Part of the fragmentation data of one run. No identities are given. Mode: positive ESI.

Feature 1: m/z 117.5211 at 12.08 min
<pre>
x 94.9416 I 100
x 115.9461 I 75
</pre>

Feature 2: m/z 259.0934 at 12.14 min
<pre>
x 136.1163 I 8
x 143.0664 I 6
x 161.0551 I 6
x 165.0665 I 4
x 171.0519 I 8
x 189.0554 I 8
x 193.9625 I 5
x 198.0260 I 10
x 205.0441 I 11
x 209.8884 I 7
x 213.0533 I 6
x 216.1447 I 6
x 217.0246 I 6
x 217.0526 I 11
x 221.8767 I 7
x 229.0441 I 6
x 229.9272 I 10
x 231.0629 I 11
x 231.8808 I 5
x 233.8972 I 6
x 235.8956 I 12
x 241.1355 I 6
x 243.8847 I 6
x 252.9074 I 11
x 256.8854 I 5
x 259.0957 I 100
</pre>

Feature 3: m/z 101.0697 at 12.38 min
<pre>
x 89.0015 I 7
x 98.0078 I 7
x 101.0693 I 100
</pre>

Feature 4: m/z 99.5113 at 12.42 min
<pre>
x 97.0089 I 100
x 98.0016 I 26
</pre>

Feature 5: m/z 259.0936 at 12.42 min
<pre>
x 90.9763 I 15
x 130.0738 I 7
x 174.0548 I 9
x 178.1045 I 10
x 181.0469 I 11
x 189.0464 I 9
x 202.0556 I 6
x 202.0779 I 8
x 205.0441 I 5
x 213.0526 I 6
x 215.0619 I 6
x 217.8846 I 7
x 219.1588 I 6
x 228.8936 I 6
x 229.0457 I 8
x 232.0506 I 7
x 237.8708 I 6
x 238.8870 I 7
x 240.2680 I 7
x 242.1242 I 9
x 243.0929 I 8
x 243.8791 I 4
x 244.0747 I 14
x 259.0947 I 100
</pre>

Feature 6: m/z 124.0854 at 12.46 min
<pre>
x 83.0480 I 1
x 83.0620 I 1
x 91.9263 I 1
x 97.0598 I 1
x 115.9621 I 1
x 116.9662 I 1
x 124.0851 I 100
</pre>

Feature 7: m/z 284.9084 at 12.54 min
<pre>
x 116.9680 I 11
x 117.9539 I 13
x 128.9538 I 10
x 169.1545 I 11
x 203.0871 I 10
x 210.8772 I 11
x 212.8789 I 15
x 215.8890 I 10
x 220.8742 I 11
x 227.1272 I 11
x 228.8691 I 8
x 228.8969 I 10
x 230.8701 I 9
x 230.8959 I 12
x 233.8941 I 19
x 235.9005 I 11
x 240.9091 I 11
x 241.8768 I 19
x 243.8974 I 23
x 251.9113 I 21
x 256.8832 I 9
x 257.1395 I 8
x 261.8599 I 14
x 261.8931 I 100
x 262.8878 I 24
x 268.1490 I 9
x 279.9074 I 59
x 280.9081 I 11
</pre>

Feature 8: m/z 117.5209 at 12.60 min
<pre>
x 76.9358 I 57
x 94.9373 I 52
x 112.9504 I 100
</pre>

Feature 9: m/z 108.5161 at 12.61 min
<pre>
x 93.0458 I 100
x 106.0111 I 93
</pre>

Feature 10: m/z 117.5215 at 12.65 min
<pre>
x 92.9478 I 96
x 112.9517 I 100
</pre>

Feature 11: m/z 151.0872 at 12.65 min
<pre>
x 110.0648 I 25
x 122.0720 I 15
x 124.0716 I 16
x 124.0844 I 18
x 133.0726 I 13
x 133.1037 I 17
x 151.0906 I 100
</pre>

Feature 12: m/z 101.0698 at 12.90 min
<pre>
x 89.0008 I 1
x 98.0063 I 14
x 101.0695 I 100
</pre>

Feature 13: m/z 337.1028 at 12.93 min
<pre>
x 111.1119 I 10
x 119.9583 I 6
x 231.1934 I 8
x 279.3028 I 7
x 279.9077 I 8
x 280.9334 I 5
x 281.8629 I 12
x 296.1213 I 12
x 306.8671 I 8
x 311.8358 I 11
x 326.2631 I 9
x 326.9183 I 9
x 331.8764 I 10
x 335.1605 I 12
x 335.3295 I 7
x 337.0980 I 100
</pre>

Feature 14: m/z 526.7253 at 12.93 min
<pre>
x 80.9119 I 13
x 148.0787 I 11
x 162.9078 I 7
x 176.0744 I 8
x 185.8851 I 8
x 188.8977 I 9
x 190.9011 I 100
x 191.2306 I 9
x 191.9023 I 16
x 192.0551 I 9
x 195.0711 I 7
x 196.1026 I 10
x 208.9151 I 9
x 231.9184 I 8
x 284.8433 I 8
x 308.8372 I 13
x 308.9939 I 8
x 312.9605 I 9
x 325.8016 I 10
x 358.8133 I 14
x 379.0428 I 8
x 384.7869 I 11
x 386.7408 I 11
x 479.8242 I 10
x 484.9746 I 9
x 504.0944 I 9
x 524.3623 I 9
x 524.5855 I 8
</pre>

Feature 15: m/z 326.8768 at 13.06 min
<pre>
x 90.9767 I 44
x 158.9627 I 25
x 208.9201 I 13
x 210.8789 I 9
x 212.8702 I 9
x 228.8969 I 16
x 230.8873 I 13
x 233.8681 I 9
x 238.8877 I 11
x 239.0826 I 10
x 240.0735 I 13
x 243.8813 I 26
x 244.8876 I 13
x 250.0660 I 13
x 251.9102 I 17
x 255.0588 I 20
x 256.0676 I 10
x 256.8788 I 11
x 258.8806 I 23
x 261.8926 I 100
x 263.8878 I 28
x 279.9026 I 48
x 280.8962 I 19
x 283.8939 I 10
x 284.9070 I 31
x 285.9095 I 20
x 302.9242 I 11
x 311.0224 I 13
</pre>

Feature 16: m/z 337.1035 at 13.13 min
<pre>
x 162.9055 I 11
x 163.1191 I 10
x 170.1950 I 17
x 215.1559 I 14
x 240.2364 I 15
x 253.2087 I 9
x 272.8655 I 10
x 290.8735 I 7
x 294.0406 I 7
x 311.8713 I 7
x 313.8762 I 10
x 318.1632 I 7
x 321.0987 I 9
x 335.3445 I 6
x 337.1043 I 100
</pre>

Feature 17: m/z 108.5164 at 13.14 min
<pre>
x 107.0176 I 54
x 107.9731 I 17
x 108.0542 I 100
x 108.0773 I 73
</pre>

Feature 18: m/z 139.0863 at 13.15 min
<pre>
x 111.0923 I 80
x 119.0271 I 100
x 119.9532 I 84
x 121.0276 I 68
</pre>

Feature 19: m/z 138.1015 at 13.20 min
<pre>
x 97.0777 I 7
x 109.0765 I 7
x 116.9696 I 12
x 119.9550 I 8
x 121.0603 I 5
x 138.0997 I 100
</pre>

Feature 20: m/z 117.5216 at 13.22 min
<pre>
x 75.0484 I 43
x 76.9316 I 70
x 93.9453 I 83
x 99.9675 I 77
x 100.0753 I 100
x 102.9430 I 67
</pre>

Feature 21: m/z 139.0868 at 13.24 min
<pre>
x 78.9305 I 12
x 96.0793 I 9
x 97.0589 I 6
x 110.0614 I 10
x 116.9708 I 15
x 121.0749 I 8
x 139.0900 I 100
</pre>

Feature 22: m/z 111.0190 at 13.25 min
<pre>
x 88.0041 I 37
x 88.9987 I 5
x 97.0075 I 100
x 98.0040 I 14
x 99.9881 I 5
x 100.0117 I 23
x 101.0079 I 5
x 106.0136 I 82
x 107.0106 I 8
x 109.0154 I 27
x 111.0190 I 18
</pre>

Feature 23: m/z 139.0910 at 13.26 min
<pre>
x 80.9479 I 70
x 81.9476 I 80
x 94.0621 I 100
x 96.8929 I 42
x 111.0885 I 70
x 116.9731 I 55
x 117.9579 I 60
x 119.9516 I 45
x 125.9720 I 53
</pre>

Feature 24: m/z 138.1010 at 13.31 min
<pre>
x 84.0440 I 10
x 109.0719 I 11
x 111.0937 I 7
x 122.0586 I 5
x 138.1011 I 100
</pre>

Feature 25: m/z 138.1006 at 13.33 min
<pre>
x 80.9455 I 20
x 118.8560 I 6
x 138.1002 I 100
</pre>

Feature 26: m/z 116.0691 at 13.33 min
<pre>
x 74.9362 I 21
x 92.9479 I 21
x 94.9403 I 6
x 101.8489 I 12
x 116.0701 I 100
</pre>

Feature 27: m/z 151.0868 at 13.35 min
<pre>
x 93.0430 I 18
x 96.0527 I 16
x 108.0553 I 13
x 111.0738 I 21
x 121.0846 I 13
x 123.0931 I 20
x 125.0796 I 21
x 130.0230 I 24
x 132.1065 I 27
x 133.9280 I 9
x 136.0993 I 21
x 151.0863 I 100
</pre>

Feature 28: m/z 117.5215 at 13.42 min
<pre>
x 75.0409 I 100
x 92.9452 I 67
x 94.9448 I 70
x 95.9414 I 93
x 112.0565 I 41
x 112.9538 I 81
</pre>

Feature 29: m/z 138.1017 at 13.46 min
<pre>
x 116.9521 I 7
x 116.9719 I 31
x 120.0811 I 8
x 121.0653 I 5
x 122.0674 I 10
x 127.0314 I 12
x 138.0995 I 100
</pre>

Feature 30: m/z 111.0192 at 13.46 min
<pre>
x 78.9993 I 5
x 79.9967 I 3
x 88.0046 I 21
x 89.0019 I 4
x 97.0090 I 100
x 97.0750 I 6
x 97.0943 I 5
x 98.0052 I 19
x 100.0121 I 8
x 102.9520 I 3
x 106.0142 I 55
x 106.9979 I 5
x 107.0110 I 9
x 109.0179 I 16
x 109.0622 I 4
x 111.0183 I 12
</pre>

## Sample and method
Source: Citrus sinensis
MS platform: maXis 4G
Preparation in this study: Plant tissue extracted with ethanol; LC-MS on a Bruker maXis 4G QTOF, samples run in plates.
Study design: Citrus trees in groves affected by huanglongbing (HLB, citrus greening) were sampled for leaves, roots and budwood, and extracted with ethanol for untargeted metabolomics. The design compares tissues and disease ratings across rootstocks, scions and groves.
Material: Roots
Genotype: rootstock: Swingle
Hlb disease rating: 5
Strain: Valencia
Title: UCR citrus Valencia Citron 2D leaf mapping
